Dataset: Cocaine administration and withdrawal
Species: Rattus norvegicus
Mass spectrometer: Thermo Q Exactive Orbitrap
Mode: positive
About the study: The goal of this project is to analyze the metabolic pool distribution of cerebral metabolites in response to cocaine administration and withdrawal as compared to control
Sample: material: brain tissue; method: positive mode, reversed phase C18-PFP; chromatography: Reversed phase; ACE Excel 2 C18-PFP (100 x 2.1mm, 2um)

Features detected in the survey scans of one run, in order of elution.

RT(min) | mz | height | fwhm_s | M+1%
4.82 | 942.7 | 7.6e4 | 3 | -
4.82 | 882.1 | 7.4e4 | 2 | -
4.82 | 242.1 | 4.4e4 | 2 | -
4.82 | 972.0 | 4.3e4 | 3 | -
4.83 | 935.7 | 9.2e4 | 5 | 38
4.83 | 956.7 | 8.6e4 | 3 | -
4.83 | 927.1 | 8.0e4 | 2 | -
4.83 | 950.7 | 8.0e4 | 2 | -
4.83 | 982.4 | 6.6e4 | 2 | -
4.83 | 879.6 | 6.1e4 | 2 | -
4.83 | 949.1 | 4.7e4 | 3 | -
4.83 | 962.0 | 3.4e4 | 6 | -
4.84 | 888.8 | 6.7e4 | 1 | -
4.84 | 991.7 | 5.3e4 | 8 | -
4.84 | 199.7 | 3.5e4 | 4 | -
4.84 | 219.1 | 3.0e4 | 4 | -
4.85 | 987.9 | 7.4e4 | 3 | -
4.85 | 997.4 | 6.4e4 | 2 | -
4.85 | 924.6 | 5.5e4 | 3 | 79
4.85 | 906.2 | 4.8e4 | 3 | -
4.85 | 497.7 | 3.2e4 | 3 | 26
4.85 | 937.1 | 7.8e4 | 3 | -
4.85 | 781.2 | 6.6e4 | 3 | -
4.85 | 900.9 | 5.8e4 | 3 | -
4.85 | 979.7 | 5.3e4 | 3 | -
4.85 | 760.1 | 4.3e4 | 6 | -
4.85 | 878.6 | 3.9e4 | 3 | -
4.85 | 218.1 | 3.4e4 | 3 | -
4.85 | 812.4 | 3.0e4 | 4 | -
4.85 | 763.0 | 2.7e4 | 3 | -
4.86 | 852.1 | 1.0e5 | 2 | -
4.86 | 986.9 | 4.2e4 | 3 | -
4.86 | 868.2 | 4.0e4 | 4 | -
4.86 | 814.6 | 3.6e4 | 4 | -
4.86 | 920.7 | 3.0e4 | 4 | -
4.86 | 828.0 | 2.9e4 | 3 | 42
4.87 | 823.0 | 8.8e4 | 5 | -
4.87 | 879.4 | 4.8e4 | 3 | -
4.87 | 907.2 | 3.0e4 | 5 | -
4.87 | 801.9 | 2.6e4 | 5 | -
4.87 | 831.3 | 2.5e4 | 4 | -
4.88 | 885.3 | 5.8e4 | 2 | -
4.88 | 899.6 | 3.3e4 | 2 | -
4.88 | 945.0 | 3.4e4 | 3 | -
4.88 | 183.1 | 3.3e4 | 23 | -
4.89 | 969.5 | 8.0e4 | 2 | -
4.89 | 293.6 | 7.5e4 | 3 | -
4.89 | 408.0 | 6.2e4 | 4 | -
4.89 | 404.5 | 5.3e4 | 4 | -
4.89 | 296.8 | 4.9e4 | 4 | -
4.89 | 292.4 | 4.3e4 | 2 | -
4.89 | 352.0 | 3.5e4 | 3 | -
4.89 | 923.2 | 3.3e4 | 2 | -
4.89 | 403.3 | 3.2e4 | 2 | -
4.89 | 329.1 | 3.1e4 | 2 | -
4.89 | 695.3 | 3.1e4 | 4 | -
4.89 | 310.5 | 3.1e4 | 5 | -
4.89 | 345.1 | 3.0e4 | 2 | -
4.89 | 829.8 | 2.7e4 | 2 | -
4.89 | 828.7 | 2.7e4 | 2 | -
4.89 | 240.2 | 2.7e4 | 3 | -
4.89 | 327.0 | 2.5e4 | 4 | -
4.90 | 408.5 | 9.4e4 | 2 | -
4.90 | 375.0 | 9.1e4 | 3 | -
4.90 | 405.6 | 9.1e4 | 3 | -
4.90 | 253.1 | 8.6e4 | 4 | -
4.90 | 376.1 | 8.2e4 | 2 | -
4.90 | 265.0 | 7.7e4 | 3 | 27
4.90 | 262.9 | 7.4e4 | 4 | -
4.90 | 376.9 | 6.9e4 | 3 | 34
4.90 | 406.8 | 5.8e4 | 2 | -
4.90 | 404.8 | 5.4e4 | 3 | -
4.90 | 410.3 | 4.6e4 | 5 | -
4.90 | 545.3 | 3.7e4 | 2 | -
4.90 | 382.9 | 3.4e4 | 3 | 39
4.90 | 277.0 | 3.3e4 | 4 | -
4.90 | 407.6 | 3.2e4 | 3 | -
4.90 | 447.3 | 2.8e4 | 3 | -
4.90 | 284.2 | 2.6e4 | 6 | -
4.90 | 414.3 | 2.6e4 | 2 | -
4.91 | 374.0 | 5.0e4 | 3 | -
4.91 | 365.0 | 4.9e4 | 3 | 39
4.91 | 293.2 | 4.5e4 | 6 | -
4.91 | 987.6 | 4.4e4 | 3 | -
4.91 | 989.3 | 3.4e4 | 4 | -
4.91 | 264.1 | 3.0e4 | 5 | -
4.91 | 863.5 | 2.4e4 | 3 | -
4.91 | 308.4 | 2.3e4 | 4 | -
4.92 | 270.1 | 4.0e4 | 4 | -
4.93 | 955.5 | 4.2e4 | 2 | -
4.93 | 829.2 | 3.4e4 | 2 | -
4.93 | 470.2 | 2.9e4 | 4 | -
4.93 | 113.2 | 2.7e4 | 22 | -
4.94 | 232.1 | 3.8e4 | 8 | -
4.94 | 475.3 | 2.7e4 | 2 | -
4.95 | 878.6 | 4.7e4 | 4 | -
4.95 | 500.3 | 4.0e4 | 4 | -
4.95 | 231.2 | 3.9e4 | 10 | -
4.95 | 268.1 | 3.8e4 | 2 | -
4.95 | 205.2 | 2.8e4 | 6 | -
4.95 | 947.0 | 2.6e4 | 3 | -
4.95 | 505.6 | 5.8e4 | 5 | 46
4.95 | 294.1 | 4.5e4 | 10 | -
4.95 | 993.1 | 3.0e4 | 3 | -
4.95 | 350.3 | 2.5e4 | 4 | -
4.96 | 179.3 | 1.0e5 | 2 | -
4.96 | 195.9 | 8.9e4 | 19 | -
4.96 | 467.4 | 5.5e4 | 2 | -
4.96 | 286.4 | 2.4e4 | 5 | -
4.97 | 473.5 | 9.9e4 | 2 | 26
4.97 | 451.2 | 4.5e4 | 2 | 39
4.98 | 95.2 | 7.6e4 | 8 | -
4.98 | 498.1 | 6.2e4 | 2 | 24
4.98 | 86.5 | 5.0e4 | 10 | -
4.98 | 194.6 | 3.4e4 | 4 | -
4.98 | 283.0 | 2.7e4 | 7 | -
4.98 | 343.4 | 2.6e4 | 2 | -
4.98 | 250.2 | 3.7e4 | 2 | -
4.99 | 197.6 | 3.8e4 | 3 | -
4.99 | 309.2 | 3.3e4 | 9 | -
5.00 | 269.1 | 3.9e4 | 7 | -
5.00 | 215.1 | 3.3e4 | 7 | -
5.01 | 326.5 | 7.3e4 | 2 | -
5.01 | 241.1 | 3.1e4 | 8 | -
5.02 | 300.1 | 6.4e4 | 3 | -
5.02 | 332.3 | 4.1e4 | 7 | -
5.02 | 258.1 | 3.9e4 | 2 | -
5.02 | 254.1 | 2.6e4 | 4 | -
5.02 | 852.8 | 2.5e4 | 3 | -
5.02 | 351.2 | 2.4e4 | 8 | -
5.03 | 271.2 | 4.1e4 | 4 | -
5.03 | 484.1 | 3.4e4 | 4 | 48
5.03 | 233.2 | 3.0e4 | 10 | -
5.03 | 446.4 | 2.7e4 | 3 | -
5.03 | 880.3 | 2.5e4 | 2 | -
5.03 | 222.2 | 2.5e4 | 16 | -
5.04 | 234.0 | 1.1e5 | 4 | -
5.04 | 335.2 | 6.3e4 | 3 | -
5.04 | 239.2 | 5.8e4 | 4 | -
5.04 | 248.1 | 3.8e4 | 4 | -
5.04 | 155.1 | 3.1e4 | 19 | -
5.04 | 528.1 | 2.9e4 | 4 | -
5.04 | 533.5 | 2.8e4 | 4 | 50
5.04 | 767.4 | 2.6e4 | 2 | -
5.04 | 217.1 | 1.0e5 | 4 | -
5.04 | 391.1 | 6.0e4 | 3 | 33
5.04 | 558.2 | 3.5e4 | 3 | 38
5.04 | 144.4 | 3.0e4 | 4 | -
5.05 | 216.2 | 4.3e4 | 16 | -
5.05 | 563.5 | 3.5e4 | 4 | 57
5.06 | 299.2 | 5.4e4 | 4 | -
5.06 | 389.3 | 5.4e4 | 3 | -
5.06 | 373.3 | 3.3e4 | 3 | -
5.06 | 218.1 | 3.3e4 | 18 | -
5.06 | 463.2 | 3.1e4 | 5 | -
5.07 | 284.1 | 8.5e4 | 2 | -
5.07 | 339.3 | 5.3e4 | 2 | -
5.07 | 267.2 | 5.2e4 | 4 | -
5.07 | 310.4 | 4.1e4 | 3 | -
5.07 | 519.9 | 8.8e4 | 3 | -
5.07 | 525.3 | 4.1e4 | 4 | 53
5.07 | 519.3 | 3.0e4 | 6 | -
5.07 | 454.2 | 2.8e4 | 4 | -
5.07 | 394.3 | 2.4e4 | 5 | -
5.07 | 340.3 | 2.4e4 | 7 | -
5.08 | 539.3 | 4.8e4 | 2 | -
5.08 | 503.3 | 3.6e4 | 3 | 33
5.08 | 459.2 | 2.6e4 | 4 | -
5.09 | 570.1 | 7.7e4 | 2 | 40
5.09 | 545.5 | 6.7e4 | 2 | 37
5.09 | 347.2 | 6.2e4 | 2 | -
5.09 | 383.8 | 5.4e4 | 5 | -
5.09 | 341.2 | 5.3e4 | 3 | -
5.09 | 262.1 | 4.4e4 | 3 | -
5.09 | 502.5 | 3.3e4 | 9 | -
5.09 | 348.2 | 2.6e4 | 7 | -
5.09 | 412.2 | 2.6e4 | 4 | -
5.09 | 174.2 | 2.4e4 | 20 | -
5.10 | 283.2 | 8.3e4 | 4 | -
5.10 | 200.1 | 5.9e4 | 10 | -
5.10 | 245.2 | 5.1e4 | 4 | -
5.10 | 327.2 | 3.4e4 | 7 | -
5.10 | 417.2 | 2.4e4 | 7 | -
5.11 | 229.2 | 9.9e4 | 3 | -
5.11 | 244.1 | 7.3e4 | 3 | -
5.11 | 251.2 | 4.2e4 | 9 | -
5.11 | 621.6 | 4.2e4 | 2 | 35
5.11 | 228.3 | 3.7e4 | 5 | -
5.11 | 212.2 | 2.3e4 | 17 | -
5.11 | 591.7 | 2.3e4 | 4 | -
5.12 | 243.1 | 4.8e4 | 4 | -
5.12 | 259.2 | 4.5e4 | 4 | -
5.12 | 275.2 | 3.1e4 | 7 | -
5.12 | 616.3 | 3.0e4 | 4 | -
5.12 | 282.2 | 2.7e4 | 6 | -
5.12 | 211.2 | 2.4e4 | 19 | -
5.12 | 591.2 | 2.4e4 | 4 | -
5.12 | 265.2 | 4.7e4 | 3 | -
5.12 | 344.1 | 3.3e4 | 5 | -
5.12 | 194.1 | 2.5e4 | 14 | -
5.13 | 359.3 | 9.1e4 | 2 | -
5.13 | 354.3 | 7.5e4 | 3 | -
5.13 | 105.1 | 7.3e4 | 18 | 13
5.13 | 355.2 | 4.1e4 | 3 | 37
5.13 | 236.1 | 3.6e4 | 4 | -
5.13 | 345.2 | 2.9e4 | 7 | -
5.13 | 428.3 | 2.8e4 | 4 | -
5.13 | 322.3 | 2.7e4 | 4 | -
5.14 | 346.3 | 1.0e5 | 3 | -
5.14 | 383.1 | 6.6e4 | 3 | -
5.14 | 647.0 | 4.0e4 | 2 | -
5.14 | 455.8 | 3.9e4 | 2 | -
5.15 | 382.2 | 4.2e4 | 2 | -
5.15 | 376.2 | 3.6e4 | 9 | -
5.15 | 575.4 | 3.2e4 | 6 | -
5.15 | 597.7 | 3.2e4 | 3 | -
5.15 | 302.2 | 2.8e4 | 10 | -
5.15 | 321.2 | 2.6e4 | 4 | -
5.15 | 466.1 | 4.3e4 | 3 | -
5.15 | 574.3 | 3.9e4 | 3 | -
5.15 | 193.1 | 3.6e4 | 10 | -
5.15 | 297.2 | 3.6e4 | 6 | -
5.15 | 320.1 | 3.4e4 | 3 | -
5.15 | 240.2 | 3.1e4 | 3 | -
5.15 | 471.4 | 3.0e4 | 3 | 47
5.15 | 299.1 | 2.4e4 | 7 | -
5.16 | 104.3 | 5.0e4 | 15 | -
5.16 | 343.1 | 4.9e4 | 3 | -
5.16 | 387.3 | 2.4e4 | 9 | -
5.17 | 235.2 | 8.0e4 | 2 | -
5.17 | 642.2 | 7.4e4 | 2 | -
5.17 | 679.6 | 3.2e4 | 2 | -
5.17 | 617.4 | 2.9e4 | 4 | -
5.17 | 533.4 | 2.8e4 | 5 | -
5.18 | 341.9 | 9.9e4 | 2 | -
5.18 | 426.2 | 6.0e4 | 3 | -
5.18 | 427.3 | 3.1e4 | 3 | -
5.18 | 674.2 | 3.0e4 | 4 | -
5.18 | 457.2 | 2.8e4 | 6 | -
5.18 | 611.4 | 2.6e4 | 5 | -
5.18 | 164.3 | 5.2e4 | 18 | -
5.18 | 249.2 | 3.3e4 | 9 | -
5.19 | 281.2 | 5.8e4 | 3 | -
5.19 | 95.4 | 5.4e4 | 5 | -
5.19 | 298.1 | 4.5e4 | 3 | -
5.19 | 227.2 | 3.2e4 | 20 | -
5.19 | 230.2 | 3.1e4 | 8 | -
5.19 | 300.0 | 3.1e4 | 6 | -
5.19 | 129.2 | 2.9e4 | 31 | -
5.19 | 630.2 | 2.7e4 | 6 | -
5.19 | 623.3 | 2.4e4 | 3 | -
5.20 | 103.2 | 5.1e4 | 19 | -
5.20 | 219.2 | 3.2e4 | 12 | -
5.20 | 303.3 | 2.9e4 | 6 | -
5.20 | 88.2 | 2.8e4 | 17 | -
5.20 | 221.2 | 2.6e4 | 10 | -
5.20 | 391.2 | 2.6e4 | 4 | -
5.20 | 157.2 | 2.5e4 | 16 | -
5.20 | 604.3 | 2.5e4 | 2 | -
5.20 | 349.2 | 2.4e4 | 3 | -
5.20 | 270.1 | 2.4e4 | 11 | -
5.21 | 284.1 | 8.9e4 | 2 | -
5.21 | 283.3 | 6.0e4 | 2 | -
5.21 | 223.2 | 4.1e4 | 19 | -
5.21 | 319.3 | 4.0e4 | 3 | -
5.21 | 365.2 | 3.6e4 | 3 | -
5.21 | 276.1 | 3.4e4 | 9 | -
5.21 | 285.2 | 3.2e4 | 5 | -
5.21 | 256.2 | 3.0e4 | 18 | -
5.21 | 569.2 | 2.7e4 | 5 | -
5.21 | 287.3 | 2.6e4 | 9 | -
5.21 | 691.8 | 2.5e4 | 4 | -
5.21 | 314.2 | 9.1e4 | 3 | -
5.21 | 737.5 | 3.4e4 | 2 | 57
5.22 | 268.2 | 5.8e4 | 3 | -
5.23 | 313.1 | 1.0e5 | 3 | -
5.23 | 465.3 | 3.8e4 | 3 | -
5.23 | 732.4 | 3.0e4 | 3 | -
5.23 | 422.1 | 2.9e4 | 4 | -
5.23 | 367.4 | 2.7e4 | 12 | -
5.23 | 460.3 | 2.6e4 | 7 | -
5.23 | 406.3 | 2.4e4 | 5 | -
5.23 | 289.1 | 1.0e5 | 3 | -
5.23 | 301.3 | 1.0e5 | 4 | -
5.23 | 461.3 | 8.7e4 | 2 | 47
5.23 | 420.0 | 7.1e4 | 2 | 35
5.23 | 463.3 | 6.9e4 | 2 | -
5.23 | 392.3 | 5.8e4 | 4 | -
5.23 | 445.3 | 5.1e4 | 3 | -
5.23 | 389.0 | 4.6e4 | 2 | -
5.23 | 429.4 | 4.3e4 | 4 | -
5.23 | 446.3 | 3.1e4 | 4 | -
5.23 | 596.8 | 2.7e4 | 9 | -
5.23 | 425.2 | 2.5e4 | 9 | -
5.24 | 647.1 | 3.7e4 | 4 | -
5.24 | 149.1 | 2.6e4 | 7 | -
5.24 | 423.3 | 2.5e4 | 11 | -
5.24 | 291.5 | 2.3e4 | 3 | -
5.25 | 272.1 | 1.0e5 | 2 | -
5.25 | 192.2 | 2.7e4 | 17 | -
5.25 | 339.3 | 7.8e4 | 2 | -
5.25 | 271.3 | 6.1e4 | 3 | -
5.25 | 646.2 | 4.0e4 | 3 | -
5.25 | 299.3 | 3.0e4 | 7 | -
5.25 | 684.3 | 2.5e4 | 10 | -
5.25 | 494.2 | 2.4e4 | 9 | -
5.26 | 538.2 | 4.1e4 | 4 | -
5.26 | 302.2 | 3.3e4 | 9 | -
5.26 | 542.2 | 2.7e4 | 3 | -
5.26 | 714.3 | 2.5e4 | 6 | -
5.26 | 543.6 | 2.4e4 | 4 | -
5.27 | 399.3 | 3.6e4 | 3 | -
5.27 | 338.2 | 2.7e4 | 4 | -
5.27 | 470.2 | 2.4e4 | 4 | -
5.27 | 191.2 | 5.3e4 | 7 | -
5.27 | 464.3 | 2.6e4 | 7 | -
5.27 | 458.0 | 2.5e4 | 2 | -
5.28 | 288.2 | 5.7e4 | 6 | -
5.28 | 619.6 | 4.8e4 | 4 | -
5.28 | 620.6 | 3.2e4 | 7 | -
5.28 | 621.7 | 3.1e4 | 4 | -
5.28 | 360.2 | 3.1e4 | 5 | -
5.28 | 358.2 | 2.9e4 | 5 | -
5.28 | 374.2 | 2.7e4 | 5 | -
5.28 | 318.2 | 2.7e4 | 5 | -
5.28 | 565.6 | 2.4e4 | 7 | -
5.28 | 491.3 | 2.3e4 | 4 | -
5.29 | 198.1 | 1.0e5 | 21 | -
5.29 | 167.1 | 8.7e4 | 7 | -
5.29 | 522.7 | 5.1e4 | 2 | -
5.29 | 345.3 | 4.4e4 | 3 | -
5.29 | 340.2 | 4.3e4 | 3 | -
5.29 | 274.2 | 3.5e4 | 7 | -
5.29 | 352.2 | 3.1e4 | 4 | -
5.29 | 609.4 | 2.9e4 | 5 | -
5.29 | 528.3 | 2.7e4 | 6 | -
5.29 | 341.2 | 2.6e4 | 5 | -
5.29 | 390.2 | 2.5e4 | 8 | -
5.29 | 229.2 | 2.5e4 | 7 | -
5.29 | 642.2 | 2.3e4 | 7 | -
5.29 | 389.3 | 2.3e4 | 5 | -
5.30 | 689.3 | 6.8e4 | 6 | -
5.30 | 692.2 | 4.7e4 | 6 | 42
5.30 | 269.0 | 4.4e4 | 18 | -
5.30 | 630.2 | 4.0e4 | 11 | -
5.30 | 308.2 | 3.7e4 | 7 | -
5.30 | 388.1 | 3.4e4 | 12 | -
5.30 | 264.1 | 3.4e4 | 5 | -
5.30 | 607.7 | 3.1e4 | 3 | -
5.30 | 396.3 | 3.0e4 | 5 | -
5.30 | 372.2 | 2.7e4 | 9 | -
5.30 | 513.5 | 2.7e4 | 2 | -
5.30 | 848.4 | 2.7e4 | 3 | -
5.30 | 310.2 | 2.5e4 | 6 | -
5.30 | 525.3 | 2.3e4 | 8 | -
5.30 | 432.3 | 2.3e4 | 5 | -
5.30 | 377.7 | 6.2e4 | 4 | -
5.30 | 95.7 | 5.7e4 | 5 | -
5.30 | 668.1 | 5.3e4 | 4 | -
5.30 | 160.3 | 4.6e4 | 7 | -
5.30 | 371.2 | 4.6e4 | 5 | -
5.30 | 357.3 | 4.4e4 | 5 | -
5.30 | 103.2 | 4.0e4 | 7 | -
5.30 | 631.3 | 2.9e4 | 8 | 49
5.30 | 535.8 | 2.9e4 | 2 | -
5.30 | 541.4 | 2.6e4 | 8 | -
5.30 | 511.4 | 2.6e4 | 8 | -
5.30 | 687.3 | 2.4e4 | 5 | -
5.30 | 85.2 | 2.4e4 | 6 | -
5.31 | 666.4 | 4.5e4 | 4 | -
5.31 | 300.3 | 4.4e4 | 7 | -
5.31 | 273.1 | 4.4e4 | 6 | -
5.31 | 718.3 | 3.5e4 | 3 | -
5.31 | 667.4 | 3.5e4 | 4 | -
5.31 | 604.2 | 3.0e4 | 4 | -
5.31 | 287.2 | 3.0e4 | 6 | -
5.31 | 294.1 | 2.5e4 | 6 | -
5.31 | 428.1 | 2.4e4 | 4 | -
5.32 | 550.7 | 9.4e4 | 2 | -
5.32 | 257.0 | 5.6e4 | 8 | -
5.32 | 252.2 | 3.8e4 | 3 | -
5.32 | 353.2 | 2.9e4 | 4 | -
5.32 | 303.5 | 2.7e4 | 4 | -
5.32 | 719.3 | 2.6e4 | 3 | -
5.32 | 275.0 | 2.3e4 | 11 | -
5.33 | 304.1 | 1.0e5 | 2 | 31
5.33 | 551.9 | 6.0e4 | 3 | 35
5.33 | 295.2 | 5.7e4 | 4 | -
5.33 | 234.1 | 4.7e4 | 6 | -
5.33 | 662.4 | 4.5e4 | 8 | -
5.33 | 401.4 | 4.5e4 | 6 | -
5.33 | 313.3 | 4.1e4 | 5 | -
5.33 | 312.4 | 3.6e4 | 10 | -
5.33 | 665.7 | 3.5e4 | 7 | 63
5.33 | 402.3 | 3.5e4 | 5 | -
5.33 | 484.2 | 3.1e4 | 5 | -
5.33 | 307.3 | 3.1e4 | 7 | -
5.33 | 613.5 | 2.9e4 | 3 | -
5.33 | 317.2 | 2.8e4 | 16 | -
5.33 | 702.1 | 2.8e4 | 6 | -
